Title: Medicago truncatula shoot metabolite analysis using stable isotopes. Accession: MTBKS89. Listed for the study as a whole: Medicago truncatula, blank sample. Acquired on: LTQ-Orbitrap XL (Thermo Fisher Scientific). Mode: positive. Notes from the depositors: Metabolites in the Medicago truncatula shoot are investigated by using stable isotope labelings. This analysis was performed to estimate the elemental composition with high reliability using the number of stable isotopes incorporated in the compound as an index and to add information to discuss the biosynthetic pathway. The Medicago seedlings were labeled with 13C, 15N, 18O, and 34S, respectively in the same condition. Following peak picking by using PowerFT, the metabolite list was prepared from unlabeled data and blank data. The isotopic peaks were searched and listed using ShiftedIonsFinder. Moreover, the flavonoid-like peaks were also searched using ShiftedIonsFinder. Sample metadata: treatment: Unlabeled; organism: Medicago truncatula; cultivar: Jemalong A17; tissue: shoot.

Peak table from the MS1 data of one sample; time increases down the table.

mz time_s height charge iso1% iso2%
166.096 923 2.9e5 1 12 109
167.084 923 2.8e5 - - -
369.113 923 2.7e5 1 19 -
250.039 923 2.7e5 1 16 -
492.191 923 2.7e5 1 29 -
166.075 923 2.6e5 - - -
166.072 923 2.4e5 - - -
166.098 923 2.3e5 - - -
120.083 923 1.8e5 - - -
504.209 923 1.8e5 1 16 -
432.224 923 1.6e5 - - -
444.245 923 1.5e5 - - -
349.093 923 1.3e5 - - -
415.118 923 1.3e5 - - -
353.148 923 1.3e5 - - -
210.050 923 1.3e5 - - -
454.172 923 1.2e5 - - -
149.060 925 4.7e5 1 11 -
103.054 925 2.5e5 - - -
131.049 925 1.7e5 - - -
485.214 925 1.7e5 1 26 -
410.193 925 1.7e5 1 19 -
556.364 925 1.4e5 - - -
166.082 927 6.1e5 - - -
166.091 927 5.3e5 1 11 59
166.080 927 4.6e5 - - -
166.092 927 4.4e5 1 8 82
166.093 927 4.0e5 1 9 89
345.070 927 3.1e5 1 12 -
546.183 927 1.5e5 1 33 -
368.146 927 1.4e5 1 14 -
482.160 927 1.2e5 1 19 -
520.230 928 3.1e5 1 28 -
547.251 928 2.3e5 1 26 -
498.129 928 1.7e5 1 22 -
404.153 928 1.6e5 - - -
203.139 928 1.2e5 - - -
382.171 930 4.8e5 1 15 -
456.144 930 2.3e5 1 18 -
398.130 930 1.7e5 - - -
365.192 930 1.6e5 1 14 -
627.146 930 1.4e5 - - -
295.129 930 1.3e5 - - -
333.059 930 1.2e5 - - -
277.092 932 4.4e5 1 12 -
231.050 932 3.7e5 1 8 -
187.542 932 3.3e5 2 13 -
606.225 932 3.1e5 1 26 -
611.181 932 2.8e5 1 23 -
377.133 932 2.1e5 1 14 -
127.039 932 2.0e5 - - -
379.055 932 1.5e5 1 15 -
334.150 932 1.3e5 - - -
333.050 932 1.3e5 - - -
314.076 932 1.2e5 - - -
342.213 934 4.6e5 1 14 -
200.092 934 4.6e5 - - -
314.181 934 1.7e5 1 14 -
230.139 937 4.6e5 1 10 -
233.150 937 3.7e5 1 10 -
219.134 939 5.6e5 1 9 -
222.074 939 3.3e5 1 8 -
245.150 939 2.6e5 1 11 -
398.203 939 2.6e5 1 16 -
399.177 939 2.3e5 1 17 -
386.166 939 1.9e5 1 14 -
286.075 939 1.3e5 - - -
507.184 941 6.4e5 1 22 3
240.181 941 4.0e5 1 11 -
195.123 941 1.4e5 1 9 -
237.087 943 2.7e5 1 14 -
298.150 943 1.4e5 1 13 -
384.115 945 5.4e5 1 16 -
344.138 945 4.6e5 1 12 7
349.093 945 2.7e5 1 12 -
392.192 945 2.1e5 1 17 -
316.085 945 1.2e5 - - -
372.169 945 1.2e5 - - -
246.145 947 2.8e5 1 9 -
126.055 947 1.7e5 - - -
363.142 949 2.3e5 1 14 -
377.132 951 5.7e5 1 20 -
400.208 951 2.7e5 1 20 -
337.140 951 1.9e5 1 20 -
385.161 951 1.2e5 - - -
195.088 953 5.5e5 - - -
342.176 953 1.7e5 1 12 12
227.103 955 3.6e5 1 12 -
260.161 955 2.7e5 1 15 -
312.166 955 2.6e5 1 13 -
272.161 955 1.7e5 1 11 -
392.102 956 3.2e5 1 16 -
223.108 956 1.8e5 - - -
402.071 956 1.2e5 1 12 -
237.124 956 1.2e5 - - -
335.145 958 8.3e5 1 15 -
242.100 958 7.8e5 1 11 -
340.101 958 6.0e5 1 14 -
307.093 958 5.0e5 1 17 -
156.066 958 4.8e5 1 7 -
265.176 958 4.2e5 1 13 -
461.211 958 3.8e5 1 19 -
342.213 958 3.5e5 1 18 -
319.137 958 2.5e5 - - -
314.181 958 1.9e5 1 14 -
336.093 958 1.9e5 1 23 -
301.056 958 1.9e5 1 11 -
363.177 958 1.5e5 1 17 -
199.050 958 1.5e5 2 18 -
559.212 958 1.2e5 - - -
456.144 960 2.6e5 1 24 -
432.187 962 1.9e5 1 19 -
339.129 963 1.3e5 - - -
331.103 965 1.2e5 1 15 -
449.130 967 5.9e5 1 18 -
298.150 967 2.8e5 1 12 -
471.112 967 1.3e5 1 23 8
233.150 969 5.0e5 1 10 -
1013.948 969 1.3e5 2 101 -
189.124 971 2.6e5 - - -
220.082 973 7.5e5 1 9 -
326.145 973 2.9e5 1 13 -
242.064 973 1.8e5 - - -
316.085 973 1.7e5 - - -
266.142 973 1.4e5 - - -
746.236 975 3.8e5 1 28 8
179.070 975 2.7e5 2 15 -
453.172 975 1.4e5 1 14 -
668.224 975 1.3e5 1 36 -
256.107 977 6.8e5 2 23 -
321.086 977 4.5e5 1 13 -
374.170 977 3.9e5 - - -
254.160 977 3.9e5 1 10 -
318.155 977 3.7e5 1 17 -
557.213 977 3.1e5 1 25 -
282.192 977 3.1e5 - - -
163.060 977 3.0e5 1 6 -
167.563 977 2.5e5 - - -
495.242 977 2.4e5 - - -
237.134 977 2.4e5 - - -
158.557 977 2.4e5 2 11 -
219.123 977 2.0e5 1 12 -
312.202 977 1.8e5 1 13 -
289.126 977 1.7e5 - - -
267.144 977 1.5e5 1 13 -
526.172 977 1.2e5 - - -
574.203 977 1.2e5 - - -
408.130 979 4.4e5 1 22 -
158.081 981 5.4e5 - - -
361.111 981 3.4e5 1 13 -
384.187 981 2.7e5 1 15 -
321.118 981 2.4e5 1 14 -
303.108 981 1.4e5 - - -
482.160 981 1.4e5 1 20 -
195.088 983 5.5e5 - - -
339.129 983 3.8e5 1 14 -
135.101 983 2.3e5 - - -
400.182 983 1.2e5 - - -
228.123 985 5.0e5 1 13 -
456.144 985 3.3e5 1 20 -
424.255 985 1.5e5 1 22 -
342.205 986 1.6e5 - - -
168.055 988 6.0e5 2 12 -
370.244 988 3.0e5 1 19 -
615.285 988 2.6e5 - - -
316.128 988 2.6e5 - - -
247.129 988 1.9e5 - - -
314.187 988 1.6e5 - - -
610.329 988 1.6e5 - - -
231.171 988 1.6e5 - - -
321.113 988 1.2e5 - - -
166.086 990 5.9e5 - - -
261.145 990 4.0e5 1 12 -
335.111 990 3.5e5 1 13 9
381.107 990 3.1e5 1 17 -
557.293 990 1.5e5 - - -
243.134 990 1.5e5 - - -
492.176 990 1.4e5 - - -
229.155 991 1.6e5 1 14 -
394.220 993 2.9e5 2 36 -
140.071 993 1.6e5 1 11 -
112.076 993 1.3e5 - - -
133.061 995 3.8e5 - - -
180.063 995 2.1e5 - - -
368.156 995 1.7e5 1 15 -
360.166 995 1.6e5 - - -
337.090 995 1.4e5 - - -
540.202 997 1.7e5 1 26 -
353.135 999 2.4e5 - - -
348.177 999 1.9e5 1 19 -
233.077 999 1.2e5 - - -
221.139 1003 2.6e5 - - -
185.117 1003 1.8e5 - - -
158.003 1003 1.7e5 - - -
266.197 1003 1.6e5 - - -
532.205 1003 1.3e5 1 27 -
442.165 1005 6.7e5 1 20 4
456.144 1005 3.6e5 1 19 -
354.140 1005 1.7e5 1 16 -
305.077 1009 6.2e5 1 13 -
323.088 1009 5.6e5 1 16 -
361.111 1009 4.8e5 1 16 -
321.118 1009 4.6e5 1 16 -
303.108 1009 3.3e5 1 13 -
384.187 1009 3.3e5 1 14 -
345.070 1009 3.0e5 1 14 14
339.129 1009 2.5e5 1 12 24
453.197 1009 2.1e5 - - -
302.208 1009 1.5e5 1 14 -
368.146 1009 1.4e5 1 13 -
216.123 1009 1.3e5 - - -
335.134 1011 1.5e5 1 16 -
231.050 1011 1.5e5 - - -
331.100 1013 7.9e5 1 13 -
354.176 1013 6.6e5 1 13 -
249.061 1013 5.9e5 1 10 -
309.119 1013 3.1e5 - - -
483.210 1013 1.8e5 - - -
634.257 1013 1.6e5 - - -
393.071 1013 1.5e5 - - -
215.063 1013 1.4e5 - - -
353.135 1017 1.4e5 - - -
195.088 1019 6.1e5 - - -
375.127 1019 3.2e5 - - -
398.203 1019 2.4e5 - - -
324.202 1019 1.7e5 1 19 -
281.100 1019 1.4e5 - - -
229.155 1022 5.0e5 1 13 -
370.171 1022 4.6e5 1 14 -
231.171 1022 3.1e5 1 11 -
309.145 1022 2.5e5 1 15 -
291.083 1022 2.3e5 1 9 -
284.207 1024 6.1e5 1 13 -
336.093 1024 2.5e5 1 12 -
239.149 1024 1.3e5 - - -
319.066 1024 1.2e5 1 10 -
595.200 1026 1.4e5 - - -
524.144 1028 2.4e5 1 20 -
253.119 1028 2.2e5 - - -
551.247 1028 1.3e5 1 36 -
414.198 1028 1.3e5 1 18 -
505.240 1028 1.2e5 1 27 -
325.150 1030 7.9e5 1 15 -
163.097 1030 5.4e5 1 8 -
370.208 1030 5.1e5 1 17 -
202.565 1030 4.2e5 2 19 -
666.319 1030 3.6e5 1 28 -
409.102 1030 2.6e5 - - -
191.057 1030 2.6e5 2 14 -
117.091 1030 2.2e5 - - -
671.275 1030 2.0e5 - - -
369.114 1030 1.9e5 - - -
344.123 1030 1.7e5 - - -
376.124 1030 1.6e5 1 17 -
376.179 1030 1.2e5 1 18 -
687.240 1030 1.2e5 - - -
386.203 1032 4.6e5 1 16 -
405.137 1032 2.1e5 1 11 -
400.182 1032 1.6e5 1 12 -
474.174 1032 1.6e5 - - -
231.171 1034 2.4e5 - - -
383.155 1034 2.1e5 1 17 -
339.156 1036 4.2e5 1 18 -
1073.549 1036 1.6e5 1 46 16
537.278 1036 1.4e5 2 55 -
379.151 1038 3.4e5 1 19 -
424.209 1038 1.7e5 1 21 -
554.782 1038 1.5e5 3 54 -
554.949 1038 1.5e5 - - -
665.537 1038 1.5e5 - - -
401.133 1038 1.4e5 - - -
665.738 1038 1.2e5 - - -
298.097 1040 7.5e5 1 12 -
445.890 1040 3.3e5 3 66 -
668.332 1040 1.3e5 - - -
377.096 1042 3.3e5 - - -
372.141 1042 2.7e5 - - -
411.187 1042 2.1e5 1 19 13
625.178 1042 1.6e5 - - -
339.202 1042 1.5e5 1 18 -
256.080 1042 1.4e5 - - -
234.098 1044 7.9e5 1 10 -
335.124 1044 3.5e5 1 16 -
375.117 1044 2.4e5 - - -
424.182 1044 2.2e5 - - -
419.119 1044 1.4e5 - - -
388.124 1046 5.5e5 1 16 -
551.247 1046 1.4e5 - - -
228.051 1048 3.5e5 1 10 -
223.108 1048 1.7e5 - - -
394.135 1050 2.7e5 1 13 -
307.169 1051 8.0e5 1 15 5
127.039 1051 5.3e5 1 7 -
326.136 1051 1.4e5 - - -
353.083 1051 1.2e5 - - -
482.148 1053 8.0e5 2 41 -
617.230 1053 6.2e5 1 28 -
338.218 1053 6.0e5 1 15 -
273.097 1053 4.9e5 1 12 -
539.162 1053 3.8e5 1 24 -
557.172 1053 3.6e5 - - -
347.074 1053 3.3e5 1 14 -
963.289 1053 3.0e5 1 40 -
183.042 1053 2.7e5 2 15 -
310.187 1053 2.6e5 1 12 -
393.071 1053 2.6e5 1 16 -
249.061 1053 2.3e5 - - -
662.288 1053 2.3e5 1 29 -
479.104 1053 2.3e5 - - -
347.066 1053 2.1e5 1 13 -
414.198 1053 1.9e5 - - -
947.324 1053 1.9e5 1 38 -
497.115 1053 1.9e5 - - -
599.219 1053 1.6e5 - - -
397.171 1053 1.6e5 1 17 -
315.142 1053 1.5e5 - - -
113.096 1053 1.4e5 - - -
384.151 1053 1.4e5 - - -
419.153 1053 1.2e5 - - -
969.306 1053 1.2e5 - - -
655.177 1055 5.5e5 1 25 8
636.203 1055 5.4e5 2 63 -
326.151 1055 2.8e5 - - -
326.138 1055 2.7e5 - - -
661.194 1055 2.6e5 1 24 -
326.155 1055 2.3e5 - - -
493.156 1055 1.8e5 - - -
368.156 1055 1.6e5 - - -
268.082 1057 4.4e5 1 15 -
295.176 1057 1.9e5 - - -
370.171 1057 1.2e5 - - -
115.112 1057 1.2e5 - - -
247.093 1059 5.1e5 1 9 -
340.234 1059 1.7e5 - - -
353.145 1059 1.3e5 - - -
267.134 1059 1.2e5 - - -
223.133 1061 1.8e5 1 11 -
237.124 1061 1.3e5 - - -
509.189 1063 7.5e5 1 27 -
384.187 1063 4.5e5 1 18 -
422.239 1063 2.6e5 1 16 -
424.255 1063 2.2e5 1 22 -
407.228 1063 1.8e5 1 21 -
387.203 1063 1.6e5 1 20 -
429.210 1063 1.4e5 1 16 -
366.213 1063 1.3e5 - - -
303.108 1063 1.2e5 - - -
427.195 1063 1.2e5 - - -
361.111 1065 3.8e5 1 17 -
318.155 1065 1.6e5 - - -
339.129 1065 1.3e5 - - -
426.170 1069 3.5e5 1 21 -
482.160 1069 3.2e5 - - -
189.074 1072 6.9e5 1 15 -
209.140 1072 6.1e5 1 11 -
367.113 1072 2.0e5 - - -
391.158 1072 2.0e5 - - -
302.124 1072 1.6e5 - - -
295.166 1072 1.4e5 - - -
281.114 1072 1.3e5 - - -
414.234 1072 1.2e5 - - -
390.189 1072 1.2e5 - - -
697.273 1074 3.9e5 1 36 -
506.214 1074 2.3e5 1 27 -
513.209 1074 1.5e5 1 20 -
295.129 1074 1.3e5 - - -
289.050 1075 3.2e5 1 18 -
447.135 1075 2.9e5 1 21 -
638.220 1075 2.3e5 - - -
901.363 1075 1.8e5 1 45 -
146.060 1076 6.5e5 1 9 -
206.095 1076 6.3e5 1 12 -
817.369 1076 3.8e5 1 43 -
159.092 1076 3.3e5 1 13 -
567.256 1076 2.7e5 1 21 -
651.225 1076 2.6e5 1 34 -
439.172 1076 2.5e5 1 21 -
632.252 1076 2.5e5 2 82 -
144.081 1076 2.4e5 - - -
609.303 1076 1.9e5 1 25 -
132.081 1076 1.6e5 - - -
595.375 1076 1.4e5 1 31 -
250.155 1076 1.2e5 - - -
530.207 1076 1.2e5 - - -
227.079 1078 1.4e5 1 13 -
387.163 1079 8.3e5 1 16 -
623.210 1079 4.4e5 1 30 -
279.146 1079 3.5e5 1 14 -
410.239 1079 2.8e5 1 21 -
365.181 1079 1.7e5 - - -
571.251 1079 1.2e5 1 25 -
414.198 1081 3.9e5 1 19 -
593.199 1081 3.8e5 1 32 -
379.161 1081 3.4e5 - - -
397.171 1081 3.2e5 1 13 -
436.146 1081 3.1e5 1 16 -
202.068 1081 2.6e5 - - -
419.153 1081 2.5e5 - - -
185.118 1081 1.9e5 - - -
203.128 1081 1.8e5 - - -
